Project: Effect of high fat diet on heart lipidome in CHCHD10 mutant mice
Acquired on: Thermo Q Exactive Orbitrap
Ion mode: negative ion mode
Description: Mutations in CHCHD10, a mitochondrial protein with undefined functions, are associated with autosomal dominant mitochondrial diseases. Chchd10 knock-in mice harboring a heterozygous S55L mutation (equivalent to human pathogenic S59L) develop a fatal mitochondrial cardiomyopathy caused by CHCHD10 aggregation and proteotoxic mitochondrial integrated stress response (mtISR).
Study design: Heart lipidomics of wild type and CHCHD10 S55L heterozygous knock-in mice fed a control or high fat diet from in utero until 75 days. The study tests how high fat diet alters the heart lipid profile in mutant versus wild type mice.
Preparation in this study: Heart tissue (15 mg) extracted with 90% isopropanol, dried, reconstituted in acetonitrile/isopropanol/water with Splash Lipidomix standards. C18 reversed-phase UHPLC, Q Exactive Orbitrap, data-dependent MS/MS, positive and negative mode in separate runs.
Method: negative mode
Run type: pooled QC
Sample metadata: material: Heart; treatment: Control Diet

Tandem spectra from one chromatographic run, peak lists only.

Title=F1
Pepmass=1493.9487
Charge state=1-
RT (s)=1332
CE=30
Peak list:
78.9590, 20
152.9959, 57
161.9909, 13
198.9028, 11
269.1156, 14
277.2153, 39
279.2335, 100
876.5313, 13

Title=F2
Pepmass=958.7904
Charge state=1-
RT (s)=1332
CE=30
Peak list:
112.9856, 4
311.1688, 100

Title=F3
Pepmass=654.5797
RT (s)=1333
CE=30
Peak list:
61.9880, 100
608.5961, 4

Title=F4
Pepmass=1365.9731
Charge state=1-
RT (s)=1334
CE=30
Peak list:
51.0197, 63
53.0044, 79
96.8769, 98
218.2563, 77
551.0292, 100
557.2164, 98
700.4165, 99

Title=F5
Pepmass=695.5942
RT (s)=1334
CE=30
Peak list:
61.9880, 100
83.0502, 4
237.2197, 5
238.2256, 5
288.3515, 4
331.3311, 4
337.3701, 4
390.3739, 6
391.3776, 16
392.3784, 17
482.9008, 9
570.9540, 6
648.6271, 32
649.5269, 4
649.6240, 39

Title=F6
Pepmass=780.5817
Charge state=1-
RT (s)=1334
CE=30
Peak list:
115.9206, 100
158.9754, 45

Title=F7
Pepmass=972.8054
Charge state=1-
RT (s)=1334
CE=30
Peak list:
88.0682, 5
179.0727, 5
325.1837, 100
406.1075, 5
420.4775, 4

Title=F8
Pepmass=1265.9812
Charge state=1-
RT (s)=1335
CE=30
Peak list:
51.7349, 13
91.8053, 100
168.1895, 18
205.8479, 16
460.1159, 21

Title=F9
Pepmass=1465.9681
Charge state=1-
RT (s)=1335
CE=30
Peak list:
242.8775, 79
272.6972, 84
296.2010, 85
379.0885, 88
392.0111, 99
512.0278, 85
758.5406, 97
857.0053, 100

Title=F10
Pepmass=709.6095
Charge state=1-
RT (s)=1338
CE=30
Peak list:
61.9880, 100

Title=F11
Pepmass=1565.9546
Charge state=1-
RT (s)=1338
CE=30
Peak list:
62.2533, 13
63.8774, 12
78.1106, 15
91.8065, 100
115.5303, 14
123.4096, 14
157.8912, 15
223.1659, 15
279.2327, 37
557.5111, 17
582.1554, 16
792.4867, 22
827.8533, 21
995.0626, 18

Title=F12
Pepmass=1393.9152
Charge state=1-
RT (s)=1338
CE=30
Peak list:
78.9587, 20
152.9956, 29
279.2336, 100
411.9646, 14
906.1421, 18
1078.7869, 20
